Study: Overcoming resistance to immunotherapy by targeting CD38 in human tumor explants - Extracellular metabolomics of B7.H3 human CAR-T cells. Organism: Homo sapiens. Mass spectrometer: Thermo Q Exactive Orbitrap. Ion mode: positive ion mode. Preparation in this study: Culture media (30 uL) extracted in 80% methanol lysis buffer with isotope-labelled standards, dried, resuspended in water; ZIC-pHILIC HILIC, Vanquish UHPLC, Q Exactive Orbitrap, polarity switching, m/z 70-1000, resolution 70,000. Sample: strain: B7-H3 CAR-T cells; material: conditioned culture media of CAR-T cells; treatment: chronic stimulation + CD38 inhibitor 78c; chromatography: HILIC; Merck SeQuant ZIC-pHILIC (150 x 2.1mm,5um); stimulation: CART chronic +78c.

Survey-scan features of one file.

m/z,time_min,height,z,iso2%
168.079,2.49,6.7e5,-,-
220.082,2.49,4.9e5,-,-
108.068,2.49,3.9e5,-,-
109.076,2.51,3.8e6,1,-
198.053,2.51,3.3e6,-,-
199.097,2.53,3.0e6,-,-
222.053,2.53,2.9e6,1,-
250.119,2.53,2.8e6,1,-
156.138,2.55,1.1e6,-,-
209.092,2.55,5.3e5,-,-
138.066,2.56,1.3e6,-,-
112.112,2.58,6.6e5,-,-
126.055,2.58,5.3e5,-,-
295.092,2.58,4.2e5,-,-
130.086,2.60,9.9e5,-,-
188.128,2.60,9.6e5,-,-
138.091,2.60,8.8e5,-,-
247.108,2.60,7.2e5,-,-
175.087,2.60,6.3e5,-,-
236.103,2.60,6.2e5,-,-
243.088,2.60,6.1e5,-,-
169.076,2.60,5.5e5,-,-
271.042,2.60,4.4e5,-,-
218.103,2.60,3.8e5,-,-
260.186,2.62,1.1e6,-,-
182.081,2.62,9.0e5,-,-
325.085,2.62,7.6e5,-,-
182.045,2.62,7.5e5,-,-
116.017,2.62,6.4e5,-,-
269.139,2.62,5.1e5,-,-
243.106,2.62,5.0e5,-,-
113.035,2.62,4.9e5,-,-
192.113,2.62,4.2e5,-,-
130.159,2.64,2.4e6,1,-
239.049,2.64,9.6e5,-,-
158.154,2.64,8.7e5,-,-
110.060,2.64,8.6e5,-,-
174.113,2.64,3.8e5,-,-
218.139,2.66,4.8e5,-,-
169.097,2.68,3.5e6,1,-
202.108,2.68,2.9e6,1,-
168.123,2.68,1.9e6,-,-
197.092,2.68,1.7e6,1,-
76.039,2.68,1.5e6,-,-
228.087,2.68,1.0e6,-,-
137.107,2.68,9.3e5,-,-
147.055,2.68,8.8e5,-,-
89.060,2.68,6.9e5,-,-
266.114,2.68,6.5e5,-,-
156.102,2.68,6.0e5,-,-
230.066,2.68,4.1e5,-,-
271.093,2.68,3.6e5,-,-
124.087,2.70,3.4e6,1,-
153.066,2.70,1.6e6,-,-
100.076,2.70,1.6e6,-,-
95.060,2.70,9.9e5,-,-
208.097,2.70,8.0e5,-,-
242.284,2.70,5.8e5,-,-
156.058,2.70,5.2e5,-,-
157.072,2.70,5.0e5,-,-
112.076,2.70,4.8e5,-,-
372.129,2.70,4.3e5,-,-
206.139,2.72,8.4e5,-,-
146.045,2.72,8.2e5,-,-
186.096,2.72,6.5e5,-,-
243.134,2.72,3.8e5,-,-
199.144,2.74,1.9e6,-,-
257.113,2.74,7.5e5,-,-
209.129,2.74,6.0e5,-,-
256.082,2.74,5.8e5,-,-
200.092,2.74,5.4e5,-,-
258.080,2.74,4.3e5,-,-
210.076,2.74,3.9e5,-,-
142.086,2.74,3.8e5,-,-
184.084,2.74,3.8e5,-,-
238.045,2.74,3.6e5,-,-
185.129,2.76,2.0e6,-,-
215.103,2.76,1.7e6,-,-
323.106,2.76,8.1e5,-,-
208.155,2.76,5.5e5,-,-
156.071,2.76,5.1e5,-,-
170.045,2.78,3.8e6,1,-
195.085,2.78,3.4e6,-,-
214.071,2.78,2.5e6,1,-
298.097,2.78,1.5e6,-,-
139.050,2.78,8.0e5,-,-
283.093,2.78,7.9e5,-,-
156.059,2.78,6.9e5,-,-
537.152,2.78,6.5e5,-,-
110.024,2.78,5.7e5,-,-
211.108,2.80,3.3e6,1,-
187.060,2.80,1.1e6,-,-
206.103,2.80,4.6e5,-,-
289.118,2.80,4.3e5,-,-
98.071,2.82,1.8e6,-,-
111.092,2.82,1.2e6,-,-
228.048,2.82,8.8e5,-,-
150.103,2.82,5.5e5,-,-
131.082,2.82,5.4e5,-,-
117.066,2.82,4.8e5,-,-
165.077,2.82,3.8e5,-,-
168.113,2.82,3.8e5,-,-
262.129,2.82,3.7e5,-,-
188.056,2.84,2.4e6,1,-
183.113,2.84,2.3e6,-,-
221.092,2.84,1.6e6,-,-
181.109,2.84,1.5e6,-,-
128.954,2.84,1.5e6,-,-
161.071,2.84,1.2e6,-,-
206.066,2.84,1.1e6,-,-
139.039,2.84,1.1e6,-,-
162.103,2.84,1.1e6,-,-
157.170,2.84,7.6e5,-,-
202.180,2.85,3.3e6,-,-
166.092,2.85,1.1e6,-,-
166.090,2.85,9.9e5,-,-
268.129,2.85,5.8e5,-,-
168.138,2.85,5.7e5,-,-
212.085,2.85,5.0e5,-,-
456.105,2.85,4.8e5,-,-
166.107,2.85,4.5e5,-,-
138.055,2.87,3.5e6,-,-
107.060,2.87,6.3e5,-,-
195.077,2.89,1.9e6,-,-
225.087,2.89,1.5e6,-,-
244.082,2.89,6.5e5,-,-
280.102,2.89,5.9e5,-,-
130.050,2.89,4.7e5,-,-
158.118,2.91,2.3e6,1,-
157.061,2.91,2.3e6,-,-
110.071,2.91,1.9e6,-,-
182.093,2.91,1.4e6,-,-
152.093,2.91,7.6e5,-,-
235.119,2.91,6.0e5,-,-
279.091,2.91,5.5e5,-,-
252.108,2.91,5.5e5,-,-
273.108,2.91,5.3e5,-,-
174.022,2.91,4.3e5,-,-
262.092,2.91,4.2e5,-,-
143.045,2.91,4.2e5,-,-
74.060,2.93,2.1e6,-,-
73.076,2.93,1.8e6,-,-
226.107,2.93,1.4e6,-,-
137.082,2.93,1.3e6,-,-
101.071,2.93,1.2e6,-,-
201.124,2.93,1.1e6,-,-
118.050,2.93,6.2e5,-,-
172.006,2.93,5.2e5,-,-
203.184,2.93,4.6e5,-,-
164.093,2.93,4.2e5,-,-
168.105,2.93,3.9e5,-,-
211.119,2.93,3.8e5,-,-
89.071,2.93,3.6e5,-,-
123.050,2.95,2.5e6,-,-
144.982,2.95,2.0e6,-,-
120.066,2.95,1.1e6,-,-
127.055,2.95,1.0e6,-,-
146.980,2.95,7.5e5,-,-
139.059,2.95,4.0e5,-,-
146.060,2.97,2.7e6,1,-
224.030,2.97,4.3e5,-,-
435.151,2.97,4.0e5,-,-
244.118,2.97,3.6e5,-,-
227.066,2.99,3.7e6,1,-
180.066,2.99,2.7e6,1,-
105.034,2.99,2.0e6,-,-
118.065,2.99,1.6e6,-,-
157.035,2.99,6.1e5,-,-
123.092,3.01,1.7e6,-,-
116.071,3.01,1.0e6,-,-
264.134,3.01,5.7e5,-,-
120.048,3.01,5.3e5,-,-
180.077,3.01,3.9e5,-,-
268.108,3.01,3.6e5,-,-
164.082,3.03,2.0e6,-,-
248.103,3.03,9.7e5,-,-
187.054,3.03,9.6e5,-,-
239.103,3.03,9.5e5,-,-
246.134,3.03,9.2e5,-,-
242.223,3.03,7.2e5,-,-
152.047,3.03,5.3e5,-,-
222.088,3.03,3.6e5,-,-
215.139,3.05,3.6e6,1,-
228.269,3.05,2.5e6,-,-
119.060,3.05,2.2e6,-,-
201.087,3.05,2.0e6,-,-
314.181,3.05,1.4e6,-,-
80.049,3.05,6.8e5,-,-
237.134,3.05,6.3e5,-,-
85.076,3.07,2.6e6,-,-
174.055,3.07,1.1e6,-,-
150.058,3.07,8.8e5,-,-
244.095,3.07,8.0e5,-,-
297.154,3.07,4.6e5,-,-
272.186,3.07,4.2e5,-,-
115.050,3.07,4.2e5,-,-
165.114,3.07,3.9e5,-,-
126.103,3.07,3.8e5,-,-
123.069,3.09,9.6e5,-,-
123.064,3.09,7.1e5,-,-
139.098,3.09,6.9e5,-,-
447.120,3.09,6.5e5,-,-
98.060,3.10,3.9e5,-,-
162.058,3.10,3.7e5,-,-
229.155,3.12,1.9e6,-,-
220.108,3.12,1.6e6,-,-
330.166,3.12,1.0e6,-,-
276.144,3.12,5.2e5,-,-
168.090,3.12,4.8e5,-,-
229.272,3.12,4.7e5,-,-
179.074,3.12,4.1e5,-,-
303.145,3.12,3.6e5,-,-
316.096,3.12,3.6e5,-,-
136.087,3.14,3.8e6,1,-
141.102,3.14,2.3e6,-,-
264.108,3.14,1.9e6,-,-
290.069,3.14,1.5e6,1,-
98.073,3.14,9.6e5,-,-
228.098,3.14,8.4e5,-,-
188.080,3.14,8.3e5,-,-
355.082,3.14,7.4e5,-,-
194.118,3.14,7.3e5,-,-
205.097,3.14,5.8e5,-,-
166.090,3.14,5.1e5,-,-
237.087,3.14,4.1e5,-,-
355.093,3.14,3.9e5,-,-
357.070,3.16,3.3e6,-,-
377.045,3.16,5.2e5,-,-
343.096,3.16,3.8e5,-,-
277.064,3.16,3.7e5,-,-
199.054,3.18,5.6e5,-,-
112.039,3.18,4.7e5,-,-
97.101,3.18,4.1e5,-,-
314.106,3.18,3.8e5,-,-
145.097,3.18,3.7e5,-,-
253.082,3.20,8.3e5,-,-
238.107,3.20,8.1e5,-,-
211.072,3.20,6.8e5,-,-
312.051,3.20,4.6e5,-,-
261.022,3.20,4.0e5,-,-
247.173,3.22,1.5e6,-,-
160.061,3.22,1.4e6,-,-
399.027,3.22,1.3e6,-,-
150.055,3.22,9.5e5,-,-
247.108,3.22,8.9e5,-,-
176.118,3.22,6.1e5,-,-
218.083,3.22,5.5e5,-,-
263.139,3.22,4.0e5,-,-
203.139,3.22,3.6e5,-,-
313.103,3.24,3.0e6,-,-
168.066,3.24,2.6e6,1,-
299.070,3.24,1.3e6,-,-
216.050,3.24,9.0e5,-,-
230.102,3.24,8.5e5,-,-
297.108,3.24,8.4e5,-,-
198.076,3.24,8.3e5,-,-
216.087,3.24,7.9e5,-,-
248.113,3.24,7.7e5,-,-
218.066,3.24,6.9e5,-,-
267.098,3.24,6.4e5,-,-
296.060,3.24,5.7e5,-,-
319.129,3.24,5.4e5,-,-
171.149,3.24,5.1e5,-,-
235.060,3.24,4.4e5,-,-
126.066,3.26,2.1e6,-,-
245.113,3.26,1.8e6,-,-
234.097,3.26,1.2e6,-,-
199.108,3.26,9.7e5,-,-
270.155,3.26,8.4e5,-,-
322.140,3.26,6.8e5,-,-
128.082,3.26,6.8e5,-,-
528.202,3.26,6.1e5,-,-
250.093,3.26,5.0e5,-,-
218.103,3.26,4.5e5,-,-
125.107,3.26,4.2e5,-,-
253.128,3.28,1.3e6,-,-
246.097,3.28,1.2e6,-,-
266.139,3.28,1.2e6,-,-
148.087,3.28,1.0e6,-,-
207.124,3.28,6.3e5,-,-
283.122,3.28,4.3e5,-,-
166.105,3.28,4.2e5,-,-
265.129,3.28,3.6e5,-,-
280.129,3.30,1.3e6,-,-
290.102,3.30,1.1e6,-,-
302.123,3.30,6.8e5,-,-
172.097,3.30,6.6e5,-,-
260.132,3.30,6.5e5,-,-
154.086,3.30,5.3e5,-,-
256.129,3.30,4.7e5,-,-
450.170,3.30,4.0e5,-,-
140.071,3.32,2.0e6,-,-
172.061,3.32,1.5e6,-,-
223.108,3.32,6.1e5,-,-
196.108,3.32,5.9e5,-,-
166.050,3.32,4.3e5,-,-
254.114,3.32,4.3e5,-,-
194.085,3.32,4.3e5,-,-
197.104,3.33,1.7e6,-,-
275.110,3.33,4.3e5,-,-
244.154,3.35,7.9e5,-,-
210.088,3.37,4.4e5,-,-
142.050,3.39,3.3e6,1,-
85.076,3.39,1.7e6,-,-
103.087,3.39,8.9e5,-,-
288.119,3.39,6.6e5,-,-
212.056,3.39,4.2e5,-,-
232.082,3.41,3.0e6,-,-
88.076,3.41,2.8e6,-,-
266.102,3.41,1.8e6,1,-
272.060,3.41,1.2e6,-,-
187.108,3.41,1.1e6,-,-
255.098,3.41,6.6e5,-,-
214.119,3.41,4.5e5,-,-
217.071,3.41,4.2e5,-,-
220.097,3.41,3.9e5,-,-
165.066,3.43,1.1e6,-,-
325.129,3.43,5.2e5,-,-
277.016,3.43,4.9e5,-,-
127.081,3.45,2.8e6,-,-
326.125,3.45,1.9e6,1,-
234.079,3.45,9.4e5,-,-
121.076,3.45,7.3e5,-,-
254.064,3.45,5.8e5,-,-
155.093,3.45,4.8e5,-,-
160.133,3.45,4.8e5,-,-
430.099,3.45,4.6e5,-,-
240.087,3.45,4.4e5,-,-
271.064,3.45,3.8e5,-,-
198.124,3.45,3.6e5,-,-
343.131,3.47,2.2e6,1,-
245.150,3.47,1.3e6,-,-
127.080,3.47,1.1e6,-,-
258.097,3.47,1.0e6,-,-
216.069,3.47,9.8e5,-,-
241.118,3.47,9.5e5,-,-
301.103,3.47,7.1e5,-,-
342.134,3.47,5.6e5,-,-
185.056,3.47,5.0e5,-,-
233.085,3.47,4.8e5,-,-
120.056,3.47,4.7e5,-,-
224.103,3.47,4.6e5,-,-
327.098,3.47,3.7e5,-,-
221.103,3.49,1.8e6,1,-
195.059,3.49,1.2e6,-,-
168.085,3.49,7.9e5,-,-
87.055,3.49,4.1e5,-,-
117.066,3.49,4.0e5,-,-
256.082,3.49,3.9e5,-,-
268.118,3.51,9.8e5,-,-
127.097,3.51,5.8e5,-,-
170.097,3.51,3.8e5,-,-
284.129,3.51,3.6e5,-,-
222.097,3.53,3.3e6,-,-
95.060,3.53,3.1e6,-,-
285.125,3.53,1.5e6,-,-
144.066,3.53,1.1e6,-,-
188.092,3.53,9.1e5,-,-
274.092,3.53,7.7e5,-,-
186.090,3.53,7.4e5,-,-
201.124,3.53,6.7e5,-,-
127.101,3.53,6.6e5,-,-
127.069,3.53,6.2e5,-,-
233.092,3.53,5.6e5,-,-
184.133,3.53,4.7e5,-,-
239.066,3.53,3.6e5,-,-
201.087,3.55,3.1e6,1,-
171.094,3.55,1.6e6,-,-
289.103,3.55,1.2e6,-,-
154.061,3.55,1.0e6,-,-
265.118,3.55,7.3e5,-,-
112.051,3.55,7.2e5,-,-
120.068,3.55,6.2e5,-,-
242.114,3.57,3.0e6,1,-
285.108,3.57,1.1e6,-,-
150.103,3.57,7.6e5,-,-
110.073,3.57,6.6e5,-,-
286.103,3.57,6.5e5,-,-
142.086,3.57,6.0e5,-,-
205.064,3.57,5.5e5,-,-
185.086,3.57,4.4e5,-,-
137.046,3.59,3.2e6,-,-
377.146,3.59,2.8e6,1,-
98.071,3.59,1.5e6,-,-
151.061,3.59,1.5e6,-,-
200.103,3.59,1.1e6,-,-
146.027,3.59,8.8e5,-,-
193.109,3.59,7.4e5,-,-
329.080,3.59,4.1e5,-,-
115.087,3.59,3.8e5,-,-
211.089,3.59,3.6e5,-,-
187.060,3.61,2.5e6,-,-
251.055,3.61,6.7e5,-,-
402.127,3.61,4.6e5,-,-
245.065,3.63,1.4e6,-,-
182.045,3.63,8.8e5,-,-
268.082,3.63,7.6e5,-,-
229.118,3.64,2.2e6,-,-
127.124,3.64,1.7e6,-,-
127.072,3.64,6.5e5,-,-
